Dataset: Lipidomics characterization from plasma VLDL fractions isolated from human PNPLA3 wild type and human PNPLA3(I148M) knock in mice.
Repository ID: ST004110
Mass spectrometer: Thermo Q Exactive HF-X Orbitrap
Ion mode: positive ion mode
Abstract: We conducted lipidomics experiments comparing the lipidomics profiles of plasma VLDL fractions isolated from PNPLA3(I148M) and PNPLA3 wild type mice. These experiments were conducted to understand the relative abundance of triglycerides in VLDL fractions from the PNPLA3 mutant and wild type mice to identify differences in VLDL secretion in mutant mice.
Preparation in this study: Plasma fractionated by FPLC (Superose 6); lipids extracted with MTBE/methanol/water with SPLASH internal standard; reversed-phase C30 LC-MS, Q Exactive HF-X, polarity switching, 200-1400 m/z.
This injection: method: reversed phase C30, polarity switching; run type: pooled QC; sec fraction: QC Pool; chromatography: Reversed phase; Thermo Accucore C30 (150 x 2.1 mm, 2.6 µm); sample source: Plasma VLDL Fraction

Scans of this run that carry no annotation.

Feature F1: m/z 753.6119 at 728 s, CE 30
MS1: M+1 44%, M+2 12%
mz	relative abundance
86.0968	50
184.0729	999

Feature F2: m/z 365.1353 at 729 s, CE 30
mz	relative abundance
74.8831	135
79.0254	127
84.9525	123
89.0603	190
103.9347	135
274.3083	137
304.1730	144
352.7598	174
365.1353	999

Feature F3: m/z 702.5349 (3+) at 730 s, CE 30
mz	relative abundance
177.1118	36
302.5569	34
355.0692	23
355.2984	70
356.3020	71
358.3105	29
359.0277	21
367.2989	25
368.3020	41
384.3251	790
385.3284	999
386.3407	91
401.3517	473
402.3550	579
403.3676	23
666.5998	190

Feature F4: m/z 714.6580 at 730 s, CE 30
mz	relative abundance
54.0654	221
73.0473	359
105.0700	654
117.0264	244
131.0849	296
131.1485	239
150.0993	240
170.8244	208
204.8152	224
236.7481	252
261.0685	215
324.3320	271
384.3266	556
385.3275	338
387.3455	259
414.3709	744
415.3750	999
699.7998	522

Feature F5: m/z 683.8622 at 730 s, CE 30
mz	relative abundance
73.0473	999
91.0577	207
114.0733	27
147.0652	42
149.0446	445
167.0550	102
207.0314	49
209.0107	21
221.0839	393
223.0632	68
225.0423	372
227.0218	42
239.0943	263
266.9983	69
268.9776	33
281.0504	115
285.0089	284
299.0609	189
324.9861	56
341.0170	646
342.9958	21
355.0690	392
359.0274	897
400.9838	90
418.9947	45
429.0880	83

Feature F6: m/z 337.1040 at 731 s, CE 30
mz	relative abundance
107.0653	71
217.0708	74
233.7597	76
271.6958	81
293.1582	93
337.1034	999

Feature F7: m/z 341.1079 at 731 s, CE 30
mz	relative abundance
65.9259	71
73.0474	106
91.0577	112
101.8746	55
134.1223	56
135.9485	64
211.9045	424
211.9156	64
281.0508	139
299.0609	999
311.0559	63
321.3776	69
337.4154	62

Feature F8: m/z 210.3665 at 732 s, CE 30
mz	relative abundance
75.8798	140
137.1833	141
168.0763	999
176.0964	147
193.1333	437

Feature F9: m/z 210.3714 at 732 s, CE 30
mz	relative abundance
51.9067	361
57.9581	352
81.1027	303
107.8829	275
168.0768	999
183.0326	372
193.1328	514
204.1793	316

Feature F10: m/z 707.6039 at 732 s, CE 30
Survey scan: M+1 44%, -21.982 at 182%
mz	relative abundance
50.9264	10
51.9102	9
61.0643	9
131.8250	9
158.0807	9
234.9964	10
270.0844	11
295.1965	10
520.3016	11
669.2293	11
689.7794	11
703.7347	21
707.6041	999

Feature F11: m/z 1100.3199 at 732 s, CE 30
mz	relative abundance
167.0551	999
238.9447	654
465.4431	762
703.6765	891

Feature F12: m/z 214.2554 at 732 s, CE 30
mz	relative abundance
61.9856	144
107.9493	158
191.0233	999
214.2524	276

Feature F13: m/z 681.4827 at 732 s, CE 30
mz	relative abundance
100.1122	450
105.0700	50
364.3564	272
381.3828	999
495.2649	21
496.2679	26
645.6274	158

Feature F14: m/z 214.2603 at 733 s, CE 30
mz	relative abundance
80.0919	52
191.0235	426
197.2037	58
210.1848	999
210.1951	132
210.2052	57

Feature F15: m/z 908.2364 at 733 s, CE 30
mz	relative abundance
73.0473	426
89.0601	23
91.0577	575
114.0734	67
149.0445	103
167.0553	143
223.0629	360
225.0421	210
239.0948	31
268.9780	56
281.0496	104
285.0090	638
297.0816	26
299.0611	747
303.0209	31
335.7713	22
341.0175	67
342.9960	21
344.9755	28
355.0690	999
359.0274	680
371.0996	22
373.0786	40
429.0885	25
603.3681	22
703.8616	45
777.4469	24

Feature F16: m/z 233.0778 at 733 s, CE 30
mz	relative abundance
209.9564	154
211.0184	243
211.0272	999
211.0406	727
222.9090	141
233.0780	538

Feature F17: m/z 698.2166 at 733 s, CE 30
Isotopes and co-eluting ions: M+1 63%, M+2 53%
mz	relative abundance
73.0472	839
75.9249	192
91.0575	352
103.0137	197
125.1021	209
239.0939	356
355.0689	300
359.0280	999
395.7170	197
543.5790	215
618.1283	215

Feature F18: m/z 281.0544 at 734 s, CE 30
mz	relative abundance
146.1099	216
216.9489	192
221.0837	430
239.0944	999
253.2022	253

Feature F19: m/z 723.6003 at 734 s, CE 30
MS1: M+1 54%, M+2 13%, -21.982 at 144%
mz	relative abundance
58.0657	10
59.0610	22
60.0814	14
89.0599	9
260.0281	6
495.2650	19
551.3254	8
579.6286	8
723.5993	999

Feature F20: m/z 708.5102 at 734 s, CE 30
mz	relative abundance
56.0119	60
89.0599	83
245.1729	69
300.3469	70
439.2017	120
457.5038	86
495.2640	999
539.1019	67
551.3262	512
607.3932	106
640.4041	73
674.2189	75
698.9631	108

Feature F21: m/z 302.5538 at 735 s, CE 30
mz	relative abundance
107.9173	71
141.9884	65
161.8511	97
210.0147	999
210.0278	227
246.8195	72
257.7360	69
261.1101	132
273.6973	73
288.7950	73

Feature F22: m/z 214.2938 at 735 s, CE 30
mz	relative abundance
58.0723	110
94.8673	107
116.0198	130
154.1229	127
191.0233	999
194.9123	118

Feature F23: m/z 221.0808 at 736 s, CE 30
mz	relative abundance
61.0307	214
67.0444	170
73.0473	490
90.9770	473
91.0577	828
121.9232	197
153.9572	197
214.2631	999
221.0843	831

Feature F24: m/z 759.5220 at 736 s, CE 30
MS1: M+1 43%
mz	relative abundance
59.0610	356
74.0969	48
86.0967	50
97.0762	914
184.0729	999
185.0765	119

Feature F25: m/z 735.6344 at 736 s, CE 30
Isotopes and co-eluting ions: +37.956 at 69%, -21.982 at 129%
mz	relative abundance
59.9411	48
64.0549	51
69.0452	307
79.0557	50
88.9595	43
107.1178	59
113.8962	52
152.9314	46
161.8604	60
184.0734	66
191.0015	46
200.9265	44
210.1157	43
224.0500	53
286.3420	48
367.9572	59
530.8318	51
700.3140	85
735.6363	999

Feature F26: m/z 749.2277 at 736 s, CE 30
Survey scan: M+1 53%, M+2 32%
mz	relative abundance
83.0608	999
213.2522	42
213.2649	25

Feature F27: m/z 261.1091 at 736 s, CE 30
mz	relative abundance
70.0513	47
155.0704	43
173.0807	52
213.2498	256
218.0888	45
245.2307	43
261.1094	999

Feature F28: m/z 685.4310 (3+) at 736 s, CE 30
mz	relative abundance
147.0653	54
149.0446	356
150.0432	57
167.0551	47
207.0318	81
209.0113	41
211.8876	61
221.0839	461
222.0839	176
223.0629	56
225.0424	357
226.0422	121
239.0944	252
240.0944	102
266.9987	73
281.0506	117
282.0509	81
285.0090	205
286.0088	118
295.1022	40
299.0608	176
300.0615	95
324.9857	47
341.0170	839
342.0174	806
355.0690	609
356.0695	613
359.0275	999
360.0278	960
386.3410	42
400.9832	79
401.9839	115
419.9935	45
429.0877	306
430.0882	602
476.0024	54

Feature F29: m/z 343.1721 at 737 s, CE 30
mz	relative abundance
58.8927	135
64.0812	170
82.9721	141
91.0576	192
94.8631	144
105.0336	516
110.9991	143
158.9077	143
163.0751	887
164.9681	134
179.1432	151
210.0845	147
211.8731	999
211.8868	371
213.1100	181
241.0680	310
283.1144	312
301.0591	533
301.1255	492
330.8439	159
343.1723	754

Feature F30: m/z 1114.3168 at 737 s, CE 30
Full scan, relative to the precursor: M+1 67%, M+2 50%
mz	relative abundance
91.0576	795
149.0452	197
161.8471	176
167.0549	604
218.0879	209
225.0426	229
239.0939	286
285.0087	566
299.0605	361
327.8439	161
344.9754	707
351.9551	195
355.0692	413
359.0267	999
364.8312	179
400.9828	315
415.0347	395
418.9940	649
451.2486	260
515.3488	190
568.5806	205
699.9020	230
734.3355	202
922.6951	224

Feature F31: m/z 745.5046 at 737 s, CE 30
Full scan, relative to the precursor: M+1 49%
mz	relative abundance
59.0610	83
60.0563	39
73.0474	24
74.0969	33
83.0608	999
117.0699	23
131.0853	32
145.1010	29
236.2119	21
239.0943	27
249.2602	24
285.0078	35
341.9699	27
349.2867	25
355.2982	95
367.2987	23
384.3251	627
401.3512	235
401.4232	25
699.7349	26

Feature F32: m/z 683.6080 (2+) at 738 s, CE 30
mz	relative abundance
149.0446	131
167.0551	98
221.0839	137
223.0631	39
225.0423	219
227.0215	29
239.0943	242
281.0504	33
285.0089	153
299.0609	149
341.0169	229
342.9964	20
355.0691	397
359.0273	999
400.9836	44
418.9941	55
429.0876	228
475.0025	22

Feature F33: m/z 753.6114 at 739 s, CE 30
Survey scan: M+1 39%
mz	relative abundance
86.0968	49
184.0729	999

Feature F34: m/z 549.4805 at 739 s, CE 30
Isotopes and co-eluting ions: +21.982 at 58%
mz	relative abundance
62.9544	90
64.0819	92
67.8897	97
69.0452	893
73.0473	225
75.0267	123
91.0577	212
113.9099	105
122.9114	113
167.0554	178
198.8884	104
202.8437	103
221.9348	106
224.0892	97
255.1455	99
264.7094	93
276.3096	126
314.9508	105
337.8943	98
400.9841	270
418.9941	350
474.8955	114
549.4804	999

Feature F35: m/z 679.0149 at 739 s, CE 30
mz	relative abundance
60.0188	377
89.0600	999
130.9839	353
133.0857	691
261.7865	400
354.1576	365
379.0535	394
402.2232	391
427.6801	431
491.5474	352
497.0092	435
597.8743	392
639.0902	408

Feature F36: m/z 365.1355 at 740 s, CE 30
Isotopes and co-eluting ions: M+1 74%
mz	relative abundance
107.9282	111
198.0269	99
200.0032	116
230.9637	128
252.2949	111
263.7362	135
273.7020	100
276.2972	104
330.1950	120
365.1349	999

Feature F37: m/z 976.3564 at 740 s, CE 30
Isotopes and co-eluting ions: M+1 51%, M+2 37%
mz	relative abundance
73.0474	108
91.0577	105
93.0370	38
104.9603	49
105.0374	43
109.1012	999
141.9774	41
167.0556	93
201.1302	81
239.0943	69
243.8017	42
285.0094	135
285.1566	42
299.0613	172
343.6593	40
355.0687	297
359.0283	96
360.3090	40
394.9368	48
415.2753	46
454.5174	42
463.0406	45
535.1465	39
702.0733	72
743.3360	45
847.0589	44

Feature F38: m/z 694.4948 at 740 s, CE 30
mz	relative abundance
61.9612	92
87.9403	95
100.1124	267
121.0023	94
130.8971	109
182.8227	106
211.1230	204
211.1349	999
333.2643	104
341.9322	99
381.3821	141
382.3864	221
495.2649	667
518.7770	113
551.3277	405

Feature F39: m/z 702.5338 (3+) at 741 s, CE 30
mz	relative abundance
145.1008	30
177.1120	46
302.5604	40
355.0692	22
355.2982	72
356.3022	83
358.3089	38
367.2985	29
368.3014	36
384.3252	773
385.3285	999
386.3408	101
401.3517	459
402.3550	639
403.3672	37
666.5995	190

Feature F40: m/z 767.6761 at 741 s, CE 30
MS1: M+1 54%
mz	relative abundance
55.9782	24
60.9250	24
83.0607	999
86.0967	39
97.0762	48
161.9777	27
184.0730	814
185.0765	69
321.0390	24
384.3237	35
386.3407	50
533.4893	30
549.6620	27
585.5051	30
650.9446	25
700.1151	32
